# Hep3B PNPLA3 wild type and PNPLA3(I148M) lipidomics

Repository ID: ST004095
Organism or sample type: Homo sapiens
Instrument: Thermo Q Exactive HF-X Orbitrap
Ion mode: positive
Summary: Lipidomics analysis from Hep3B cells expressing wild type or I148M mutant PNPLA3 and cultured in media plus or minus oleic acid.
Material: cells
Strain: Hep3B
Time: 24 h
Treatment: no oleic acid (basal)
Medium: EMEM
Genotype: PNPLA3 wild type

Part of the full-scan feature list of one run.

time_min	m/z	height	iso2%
5.70	520.4359	1.1e6	10
5.70	464.3732	7.5e5	-
5.70	490.3888	5.3e5	-
5.72	798.5875	5.3e6	17
5.72	819.5166	3.2e6	22
5.72	279.1589	1.8e6	-
5.73	450.3574	2.2e6	7
5.73	438.3189	5.7e5	-
5.88	393.2977	8.6e5	-
5.97	578.4181	6.7e5	11
6.00	552.4024	2.6e6	6
6.07	510.3556	5.4e5	-
6.16	747.6781	9.6e5	-
6.17	745.6566	7.2e6	-
6.17	723.6010	6.7e6	13
6.17	665.5977	1.9e6	12
6.17	699.6036	1.4e6	-
6.17	760.6921	6.8e5	-
6.19	683.6083	1.7e6	-
6.19	718.6462	1.3e6	13
6.19	739.5737	8.8e5	23
6.19	759.6723	7.5e5	-
6.20	274.2740	3.4e6	-
6.22	704.6341	1.5e6	-
6.22	926.6882	7.1e5	-
6.23	700.6069	6.7e5	-
6.25	725.6877	1.6e6	10
6.25	367.3359	1.3e6	-
6.26	658.5100	1.9e6	-
6.31	401.3413	1.1e6	-
6.37	702.2141	2.2e6	46
6.37	729.2248	6.4e5	47
6.39	790.5889	6.8e5	-
6.39	955.7094	5.9e5	-
6.45	703.5400	6.0e5	-
6.47	614.4839	2.3e6	-
6.47	699.6035	1.9e6	-
6.47	739.5734	1.2e6	-
6.47	725.6078	1.1e6	-
6.47	759.6722	1.0e6	-
6.48	747.6748	9.3e5	-
6.50	721.5847	5.8e5	-
6.53	703.6282	5.2e6	-
6.53	724.6042	4.1e6	-
6.53	570.4576	2.5e6	-
6.53	702.5366	1.6e6	-
6.53	527.4349	7.9e5	-
6.53	984.7297	5.8e5	-
6.54	725.6875	1.6e6	13
6.60	526.4314	2.3e6	-
6.60	571.4610	8.7e5	-
6.62	704.6336	1.6e6	-
6.62	615.4872	8.1e5	-
6.67	681.8451	5.7e5	-
6.71	483.4085	5.5e5	-
6.73	494.3603	1.5e6	-
6.80	701.1929	5.3e5	-
6.88	463.3533	1.3e6	-
6.91	538.4234	1.1e6	-
6.99	860.6088	6.5e5	-
6.99	492.3683	6.0e5	-
7.03	441.2975	5.5e6	5
7.03	457.2714	1.5e6	-
7.03	464.3736	1.2e6	-
7.03	859.6058	1.1e6	-
7.03	482.3241	1.1e6	-
7.05	419.3154	4.9e6	-
7.05	478.3892	5.5e5	-
7.08	718.6460	1.5e6	-
7.09	683.6083	2.2e6	-
7.09	729.6503	1.2e6	-
7.09	747.6771	8.9e5	-
7.09	760.6920	7.8e5	-
7.11	665.5977	2.7e6	-
7.11	352.2457	6.8e5	-
7.23	470.4204	7.1e6	6
7.23	492.4023	6.1e6	6
7.23	338.3415	4.1e6	-
7.23	270.2427	2.5e6	-
7.23	360.3234	1.7e6	-
7.23	514.4580	7.7e5	-
7.23	675.6762	6.5e5	-
7.35	647.5123	6.8e5	13
7.40	776.2323	1.3e6	69
7.46	385.2735	6.5e6	4
7.46	867.5170	2.0e6	18
7.46	889.4990	1.1e6	24
7.46	729.6503	8.9e5	-
7.47	747.6664	7.2e5	-
7.47	796.5489	5.3e5	-
7.52	772.5487	1.3e6	-
7.55	564.4024	1.1e6	-
7.57	606.4493	1.9e6	8
7.57	810.5278	1.4e6	14
7.57	311.2578	6.8e5	-
7.58	673.5280	2.4e6	-
7.64	650.4755	2.6e6	11
7.64	814.5591	9.7e5	-
7.69	580.4337	1.0e6	-
7.71	538.3867	1.1e6	-
7.83	886.5589	6.1e5	25
7.88	836.5439	7.5e5	-
8.11	661.5278	1.5e6	9
8.12	998.6141	5.6e5	25
8.23	822.5643	1.2e6	-
8.23	385.2736	7.6e5	-
8.26	886.5593	1.4e6	19
8.27	798.5642	3.4e6	-
8.29	824.5798	1.5e6	-
8.33	852.5540	1.2e6	22
8.33	825.5837	6.6e5	-
8.37	676.4912	3.0e6	10
8.37	874.5439	1.3e6	16
8.37	597.4878	1.0e6	-
8.37	800.5769	9.5e5	-
8.37	719.5703	8.3e5	-
8.37	774.5641	7.8e5	-
8.38	664.4911	1.4e6	-
8.38	776.5773	1.1e6	-
8.38	772.5491	7.4e5	-
8.46	687.5435	8.6e5	-
8.49	522.3919	6.5e5	-
8.50	850.2508	1.2e6	66
8.50	774.5041	1.1e6	-
8.55	760.5825	1.7e6	-
8.55	271.1515	7.6e5	-
8.57	429.3725	1.8e6	-
8.57	430.3795	1.5e6	7
8.57	469.3651	1.1e6	-
8.57	448.3907	9.1e5	-
8.58	717.5539	2.3e6	-
8.58	710.4753	1.9e6	15
8.58	679.5748	1.4e6	-
8.63	698.5117	5.4e5	-
8.67	828.5535	1.9e6	-
8.72	812.5433	4.3e6	16
8.72	313.2734	2.0e6	-
8.72	795.5163	1.2e6	16
8.72	817.4982	7.5e5	21
8.73	498.4514	9.2e5	-
8.73	520.4334	8.8e5	-
8.75	566.4541	2.3e6	-
8.75	595.4724	5.7e5	-
8.76	674.6195	7.8e5	-
8.76	1022.6623	7.5e5	21
8.76	758.4727	6.5e5	-
8.76	352.2455	6.1e5	-
8.78	874.5437	2.6e6	16
8.78	597.4877	2.1e6	13
8.78	857.5174	9.0e5	-
8.78	640.5854	6.0e5	-
8.79	657.5926	5.5e6	13
8.81	567.4577	7.8e5	-
8.81	638.6276	5.7e5	-
8.82	639.5821	1.2e6	-
8.82	822.5687	6.0e5	-
8.84	854.5692	1.7e6	-
8.85	738.5304	6.4e5	-
8.87	637.6240	1.2e6	-
8.87	865.4957	6.0e5	-
8.89	821.5322	5.4e6	12
8.89	843.5142	2.8e6	17
8.89	623.5029	2.1e6	12
8.89	803.5206	9.8e5	-
8.90	702.5061	6.4e6	-
8.90	900.5589	2.7e6	19
8.90	750.5641	2.0e6	-
8.90	883.5330	8.4e5	-
8.91	697.5250	3.9e6	8
8.91	878.5691	3.0e6	23
8.91	712.5273	9.0e5	-
8.95	782.4966	2.2e6	11
9.04	657.5925	4.5e6	14
9.04	772.5487	5.8e5	-
9.05	764.5443	2.4e6	-
9.05	778.6021	5.9e5	-
9.05	769.4985	5.8e5	-
9.07	683.6085	2.1e6	-
9.07	311.2578	1.6e6	-
9.07	888.5592	1.5e6	-
9.07	611.5032	1.3e6	-
9.07	639.5822	1.1e6	-
9.07	747.5169	1.1e6	-
9.08	679.5765	1.0e6	-
9.10	674.6194	7.3e5	-
9.11	800.5193	5.3e6	-
9.11	706.4801	1.6e6	-
9.11	663.6397	5.4e5	-
9.13	716.4628	2.7e6	17
9.13	722.5425	1.5e6	-
9.13	691.5101	1.4e6	-
9.13	531.4076	1.3e6	-
9.13	553.3892	9.0e5	-
9.13	816.4937	5.8e5	-
9.14	836.4629	6.1e5	-
9.14	1153.7196	6.1e5	-
9.14	678.3991	5.6e5	-
9.16	739.5127	1.1e6	-
9.16	864.5743	9.6e5	-
9.16	637.6242	8.5e5	-
